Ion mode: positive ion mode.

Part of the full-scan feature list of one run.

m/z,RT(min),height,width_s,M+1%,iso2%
787.596,3.99,4.0e3,4,-,-
282.903,4.00,4.3e3,3,-,-
219.896,4.00,3.9e3,7,-,-
786.599,4.01,9.9e3,23,-,-
231.910,4.01,6.5e3,3,-,-
714.380,4.01,3.6e3,3,79,-
101.951,4.01,8.6e3,2,-,-
280.099,4.01,7.1e3,2,-,-
239.966,4.02,1.2e4,113,-,-
808.579,4.02,2.8e3,7,-,-
245.914,4.02,2.7e3,6,-,-
412.777,4.03,3.4e3,23,-,-
177.953,4.03,3.5e3,83,-,-
400.271,4.03,2.6e3,8,-,-
257.979,4.04,6.6e3,4,-,-
233.077,4.04,2.5e3,118,-,-
141.000,4.05,7.1e3,99,-,-
236.999,4.05,3.6e3,5,-,-
414.335,4.05,2.5e3,2,-,-
274.965,4.06,3.1e3,22,-,-
787.603,4.07,4.8e3,25,-,-
245.914,4.10,2.8e3,2,-,-
218.977,4.10,2.6e3,3,-,-
788.613,4.11,3.2e3,7,-,-
296.117,4.13,4.9e3,3,-,-
299.111,4.13,9.2e3,3,-,-
236.999,4.13,3.3e3,4,-,-
272.933,4.14,9.4e3,3,-,-
990.003,4.14,2.5e3,3,-,-
988.590,4.15,6.8e3,3,-,-
988.647,4.16,6.2e3,3,-,-
988.710,4.16,5.6e3,5,-,-
990.999,4.16,2.4e3,4,-,-
375.235,4.17,3.5e3,3,-,-
808.581,4.17,2.9e3,10,-,-
245.917,4.17,2.6e3,7,-,-
282.907,4.19,4.5e3,6,-,-
213.145,4.19,4.5e3,3,-,-
236.999,4.19,3.1e3,4,-,-
861.991,4.20,3.0e3,4,-,-
471.183,4.21,8.4e3,3,21,-
261.110,4.22,8.2e3,3,-,-
357.136,4.22,4.4e3,5,-,-
226.182,4.23,4.1e3,3,-,-
266.174,4.23,3.5e3,3,-,-
204.891,4.23,2.6e3,12,-,-
218.974,4.24,2.6e3,17,-,-
307.181,4.25,6.9e3,3,20,-
231.910,4.25,6.3e3,6,-,-
373.220,4.25,2.4e3,4,-,-
282.903,4.26,4.4e3,9,-,-
147.039,4.26,3.1e3,2,-,-
236.161,4.26,2.4e3,5,-,-
272.933,4.26,9.8e3,5,-,-
314.136,4.26,5.6e3,3,-,-
356.073,4.27,3.1e3,3,-,-
245.917,4.27,2.4e3,1,-,-
290.074,4.27,9.2e3,5,13,50
439.161,4.27,3.3e3,3,-,-
480.144,4.28,4.0e3,3,-,-
851.866,4.28,2.7e3,3,-,-
483.138,4.28,2.5e3,3,-,-
470.136,4.28,2.4e3,2,-,-
202.217,4.29,7.0e3,3,-,-
260.922,4.29,2.9e3,4,-,-
262.113,4.32,8.7e3,3,-,-
219.174,4.32,2.8e3,2,-,-
282.907,4.34,4.1e3,3,-,-
56.966,4.34,2.9e3,250,-,-
272.933,4.34,9.7e3,3,-,-
262.236,4.35,7.2e3,3,-,-
257.979,4.36,6.5e3,25,-,-
260.922,4.37,3.0e3,3,-,-
163.074,4.39,4.2e3,4,-,-
323.083,4.39,3.1e3,4,-,-
416.245,4.39,2.6e3,4,-,-
245.138,4.40,9.4e3,4,-,-
226.215,4.40,3.4e3,3,-,-
245.917,4.40,2.5e3,3,-,-
226.218,4.40,3.6e3,3,-,-
272.933,4.41,9.8e3,3,-,-
603.533,4.42,2.7e3,17,-,-
210.186,4.43,3.4e3,3,-,-
177.953,4.43,3.2e3,44,-,-
219.899,4.45,4.1e3,8,-,-
330.196,4.45,3.0e3,3,-,-
414.336,4.46,3.6e3,3,-,-
282.907,4.47,4.8e3,5,-,-
249.918,4.50,3.0e3,45,-,-
151.035,4.51,8.2e3,248,-,-
231.910,4.51,8.0e3,4,-,-
101.950,4.51,7.1e3,26,-,-
192.942,4.51,4.9e3,3,-,-
100.111,4.51,4.4e3,2,-,-
361.868,4.51,2.7e3,7,-,-
245.917,4.52,3.1e3,8,-,-
229.139,4.52,2.9e3,7,-,-
192.137,4.52,2.9e3,4,-,-
137.987,4.53,2.6e3,227,-,-
257.975,4.53,6.1e3,2,-,-
353.146,4.53,2.9e3,4,-,-
218.974,4.53,2.6e3,3,-,-
181.122,4.54,3.5e3,3,-,-
219.899,4.54,4.0e3,7,-,-
557.218,4.56,3.3e3,3,-,-
229.142,4.57,2.6e3,2,-,-
236.999,4.58,4.0e3,16,-,-
761.587,4.58,2.9e3,23,-,-
239.966,4.59,1.2e4,13,-,-
282.907,4.59,4.9e3,4,-,-
219.896,4.59,4.1e3,5,-,-
287.173,4.60,1.1e4,3,15,-
265.190,4.60,3.7e3,3,-,-
627.533,4.60,3.6e3,52,45,-
301.075,4.62,5.7e3,8,-,-
282.903,4.62,4.4e3,4,-,-
229.142,4.62,3.3e3,2,-,-
367.135,4.63,1.0e4,3,15,-
215.921,4.63,2.5e3,6,-,-
250.177,4.64,1.9e4,7,12,-
171.993,4.65,4.4e3,241,-,-
245.914,4.65,2.8e3,9,-,-
158.961,4.66,9.6e3,171,-,-
219.899,4.66,4.2e3,2,-,-
279.092,4.66,1.1e4,128,22,-
282.903,4.66,5.0e3,8,-,-
362.191,4.67,4.7e3,4,-,-
289.188,4.69,2.7e3,5,-,-
271.188,4.69,1.0e4,3,14,-
231.907,4.69,7.1e3,14,-,-
219.896,4.69,4.2e3,4,-,-
289.926,4.70,2.5e3,83,-,-
247.891,4.70,2.5e3,26,-,-
247.176,4.71,3.1e3,3,-,-
344.211,4.72,4.7e3,3,30,-
260.166,4.73,1.1e4,3,-,-
216.950,4.73,3.6e3,178,-,-
308.125,4.73,6.3e3,3,15,-
218.974,4.75,2.5e3,7,-,-
282.907,4.75,4.9e3,5,-,-
237.002,4.76,3.5e3,3,-,-
278.027,4.76,2.5e3,43,-,-
156.041,4.76,6.0e3,263,-,-
147.035,4.77,2.8e3,34,-,-
359.289,4.78,7.3e3,3,21,-
215.921,4.78,2.9e3,7,-,-
260.169,4.78,1.8e4,3,-,-
206.189,4.78,2.5e3,3,-,-
82.014,4.79,4.8e3,221,-,-
260.925,4.79,3.6e3,75,-,-
247.891,4.79,2.5e3,6,-,-
240.965,4.80,2.4e3,6,-,-
184.003,4.81,1.3e4,242,-,-
256.954,4.82,4.3e3,131,-,-
761.587,4.82,2.6e3,23,-,-
215.924,4.83,2.6e3,3,-,-
219.896,4.84,4.4e3,7,-,-
605.550,4.84,4.3e3,31,-,-
229.139,4.84,3.1e3,11,-,-
282.903,4.84,4.9e3,2,-,-
249.918,4.85,3.0e3,5,-,-
239.966,4.86,1.3e4,56,-,-
257.979,4.86,5.5e3,9,-,-
272.933,4.86,1.2e4,21,-,-
309.131,4.86,5.8e3,3,12,-
365.278,4.86,2.7e3,3,-,-
282.907,4.87,5.1e3,5,-,-
245.914,4.88,2.8e3,8,-,-
217.104,4.88,2.4e3,2,-,-
350.141,4.89,3.3e3,3,-,-
171.141,4.90,3.3e3,4,-,-
256.263,4.90,3.2e3,3,-,-
297.875,4.90,2.5e3,150,-,-
272.933,4.91,1.1e4,2,-,-
219.899,4.91,4.1e3,4,-,-
301.284,4.92,3.6e3,3,26,-
247.894,4.93,2.6e3,9,-,-
318.297,4.94,4.0e3,2,-,-
261.107,4.94,3.0e3,3,-,-
208.943,4.94,4.9e3,154,-,-
240.965,4.94,2.5e3,6,-,-
245.917,4.95,2.7e3,2,-,-
344.218,4.96,4.3e3,3,-,-
219.896,4.96,3.9e3,3,-,-
147.037,4.96,2.9e3,5,-,-
274.968,4.96,2.5e3,6,-,-
236.999,4.97,3.5e3,26,-,-
229.139,4.97,2.9e3,7,-,-
282.903,4.98,4.7e3,2,-,-
245.080,4.98,5.7e3,4,-,-
358.226,4.98,3.4e3,3,-,-
149.022,4.98,2.9e3,2,-,-
288.291,4.99,1.0e4,7,19,-
385.306,4.99,8.3e3,3,26,-
219.899,4.99,4.9e3,2,-,-
603.535,4.99,3.2e3,40,-,-
299.896,5.00,2.4e3,13,-,-
101.950,5.01,8.6e3,1,-,-
345.883,5.01,8.1e3,3,-,-
231.910,5.01,7.5e3,4,-,-
100.112,5.01,5.4e3,1,-,-
280.094,5.01,4.7e3,4,-,-
192.941,5.01,3.9e3,3,-,-
77.039,5.01,3.9e3,1,-,-
149.954,5.01,3.0e3,2,-,-
272.933,5.02,1.2e4,77,-,-
126.102,5.02,3.2e3,152,-,-
272.257,5.03,9.0e3,6,-,-
254.249,5.03,5.9e3,4,-,-
218.974,5.03,2.5e3,8,-,-
260.238,5.05,3.2e3,3,-,-
257.975,5.05,5.3e3,23,24,-
245.914,5.05,2.9e3,11,-,-
627.541,5.06,3.3e3,2,-,-
790.555,5.06,3.2e3,44,-,-
274.968,5.06,2.6e3,4,-,-
282.903,5.07,4.9e3,5,-,-
786.593,5.07,2.7e3,5,-,-
200.236,5.07,1.8e4,3,14,-
240.968,5.08,2.6e3,12,-,-
294.237,5.09,4.2e3,3,-,-
249.915,5.09,2.7e3,3,-,-
443.232,5.10,6.6e3,3,31,-
282.907,5.10,4.9e3,6,-,-
261.110,5.10,3.4e3,23,-,-
217.107,5.10,2.6e3,4,-,-
229.139,5.10,2.7e3,8,-,-
491.228,5.11,1.2e4,3,-,-
535.206,5.11,8.1e3,3,27,94
493.226,5.11,6.6e3,3,21,-
169.976,5.11,3.2e3,158,-,-
320.104,5.11,3.1e3,4,-,-
215.158,5.11,1.9e4,3,-,-
318.106,5.11,6.4e3,4,-,-
245.917,5.11,2.5e3,3,-,-
219.896,5.13,4.3e3,37,-,-
147.034,5.13,2.6e3,37,-,-
416.351,5.13,1.3e4,3,26,-
254.246,5.16,8.5e3,3,-,-
249.915,5.16,2.7e3,2,-,-
247.891,5.16,2.5e3,3,-,-
217.101,5.16,2.7e3,6,-,-
214.251,5.17,9.0e3,3,-,-
274.182,5.17,6.2e3,2,17,-
348.214,5.17,4.3e3,3,-,-
329.003,5.17,3.2e3,4,-,-
327.007,5.17,2.8e3,4,-,-
251.000,5.17,2.7e3,3,-,-
348.989,5.17,4.5e3,4,-,-
350.987,5.18,4.6e3,5,-,-
129.979,5.18,3.9e3,226,-,-
274.965,5.19,2.9e3,39,-,-
177.954,5.19,2.8e3,48,-,-
240.965,5.19,2.6e3,4,-,-
419.240,5.19,3.6e3,3,21,-
256.299,5.20,7.0e3,3,-,-
185.115,5.20,5.3e3,77,-,-
282.903,5.20,5.1e3,8,-,-
407.236,5.20,2.5e3,9,-,-
462.341,5.21,7.0e3,3,24,-
112.978,5.21,1.3e4,254,-,-
169.045,5.21,5.5e3,72,-,-
288.291,5.21,3.6e3,3,18,-
176.971,5.22,3.7e3,155,-,-
288.287,5.22,3.4e3,3,20,-
247.894,5.22,2.5e3,1,-,-
228.267,5.22,4.3e3,4,17,-
274.273,5.22,2.5e3,44,-,-
154.004,5.23,3.4e3,209,-,-
344.278,5.24,7.2e3,3,22,-
126.989,5.24,5.2e3,50,-,-
236.999,5.24,3.0e3,10,-,-
249.915,5.24,2.8e3,6,-,-
204.888,5.24,2.5e3,57,-,-
225.911,5.25,3.3e3,60,-,-
790.554,5.25,3.0e3,6,47,-
90.526,5.25,5.9e3,172,-,-
229.139,5.25,2.9e3,15,-,-
299.892,5.25,2.5e3,25,-,-
256.954,5.26,4.2e3,68,-,-
238.216,5.27,4.5e3,4,-,-
245.914,5.27,3.0e3,23,-,-
282.903,5.28,5.2e3,6,-,-
839.461,5.30,2.8e3,3,-,-
255.945,5.31,1.9e4,8,-,-
761.590,5.31,2.8e3,5,-,-
174.127,5.32,1.1e4,3,15,-
298.272,5.33,7.4e3,3,20,-
209.190,5.33,4.3e3,6,20,-
320.257,5.34,3.0e3,3,-,-
149.081,5.34,2.8e3,30,-,-
217.101,5.34,2.7e3,4,-,-
272.936,5.35,1.0e4,3,-,-
324.234,5.35,9.0e3,3,19,-
168.027,5.35,3.7e3,5,-,-
242.282,5.37,3.1e3,6,-,-
236.999,5.37,3.1e3,14,-,-
73.532,5.38,3.9e3,164,-,-
261.110,5.38,3.0e3,7,-,-
240.968,5.39,2.4e3,2,-,-
217.104,5.40,3.0e3,9,-,-
453.169,5.41,6.4e3,6,23,12
257.979,5.41,4.5e3,2,-,-
437.192,5.41,2.0e4,4,22,6
415.210,5.42,6.5e3,4,24,-
514.316,5.42,4.2e3,4,29,-
247.891,5.42,2.5e3,5,-,-
362.172,5.44,5.0e3,3,-,-
268.261,5.44,3.5e3,4,-,-
761.580,5.44,2.6e3,5,-,-
255.942,5.45,1.7e4,3,-,-
325.138,5.45,8.5e3,3,18,-
307.128,5.45,7.8e3,3,17,-
159.077,5.45,7.2e3,3,-,-
482.319,5.45,6.0e3,3,25,-
238.109,5.45,1.7e4,3,25,-
90.507,5.45,6.2e3,19,-,-
521.216,5.45,4.6e3,3,31,-
249.915,5.46,2.5e3,4,-,-
168.023,5.47,3.6e3,54,-,-
257.979,5.47,4.5e3,3,-,-
249.918,5.49,2.6e3,11,-,-
293.209,5.49,9.8e3,6,16,-
337.233,5.49,4.9e3,6,-,-
468.307,5.50,5.9e3,3,25,-
395.325,5.50,5.3e3,3,31,-
370.294,5.50,4.8e3,3,-,-
226.145,5.50,3.3e3,4,-,-
435.316,5.50,2.7e3,2,-,-
457.230,5.51,4.6e3,3,-,-
311.145,5.51,2.6e3,3,-,-
88.953,5.51,1.8e4,1,-,-
188.919,5.51,1.1e4,1,-,-
318.877,5.51,9.5e3,1,-,-
345.882,5.51,8.8e3,2,-,-
231.908,5.51,8.8e3,65,-,-
149.953,5.51,2.7e3,1,-,-
539.209,5.52,1.3e4,3,22,-
282.903,5.52,5.3e3,52,-,-
531.265,5.54,3.8e3,2,32,-
344.874,5.54,3.7e3,31,-,-
272.200,5.55,8.4e3,3,21,-
258.278,5.55,4.8e3,3,18,-
318.299,5.55,6.0e3,3,17,-
257.975,5.59,4.7e3,11,-,-
61.008,5.59,6.2e3,231,-,-
217.101,5.59,3.0e3,5,-,-
761.579,5.60,2.7e3,3,-,-
440.334,5.60,2.6e3,3,-,-
399.770,5.60,2.5e3,34,-,-
455.382,5.60,1.4e4,3,27,-
236.999,5.61,2.8e3,5,-,-
175.133,5.61,6.0e3,3,10,-
382.314,5.62,9.3e3,3,-,-
104.107,5.62,1.7e4,5,6,-
253.633,5.62,1.1e4,4,25,-
552.260,5.62,4.0e3,3,33,-
295.606,5.62,2.9e3,3,27,-
490.291,5.63,5.7e3,2,24,-
627.531,5.63,4.4e3,55,-,-
261.110,5.63,2.8e3,27,-,-
282.277,5.64,6.2e3,4,-,-
396.310,5.65,6.4e3,3,24,-
761.586,5.66,3.0e3,13,-,-
370.350,5.66,2.9e3,3,-,-
452.276,5.66,2.7e3,3,-,-
518.322,5.68,7.8e3,4,30,-
125.087,5.68,3.0e3,18,-,-
350.253,5.68,6.1e3,5,28,13
266.638,5.68,5.4e3,3,-,-
384.295,5.68,3.2e3,3,25,-
165.987,5.68,3.0e3,26,-,-
249.918,5.68,2.6e3,8,-,-
389.248,5.68,2.4e3,3,-,-
272.936,5.69,9.1e3,3,-,-
217.104,5.69,3.2e3,5,-,-
446.308,5.69,2.7e3,3,-,-
149.081,5.69,3.0e3,12,-,-
542.322,5.69,3.0e3,4,31,-
228.267,5.70,1.5e4,2,18,-
761.589,5.71,2.9e3,8,-,-
257.975,5.71,4.4e3,8,-,-
239.966,5.72,1.2e4,20,-,-
229.139,5.72,3.1e3,16,-,-
266.284,5.73,1.6e4,4,19,-
264.268,5.73,5.0e3,3,-,-
219.896,5.73,3.3e3,31,-,-
252.269,5.74,6.6e3,4,19,-
290.142,5.74,4.0e3,3,-,-
384.241,5.74,2.8e3,3,33,-
322.270,5.74,1.3e4,4,20,-
306.298,5.74,2.7e3,3,-,-
149.059,5.75,4.3e3,3,-,-
370.356,5.75,3.1e3,16,-,-
445.338,5.76,4.3e3,4,23,-
147.036,5.76,2.5e3,3,-,-
490.223,5.77,3.7e3,3,37,-
417.341,5.77,3.2e3,3,17,-
509.335,5.77,3.0e3,3,22,-
245.615,5.77,3.3e3,4,-,-
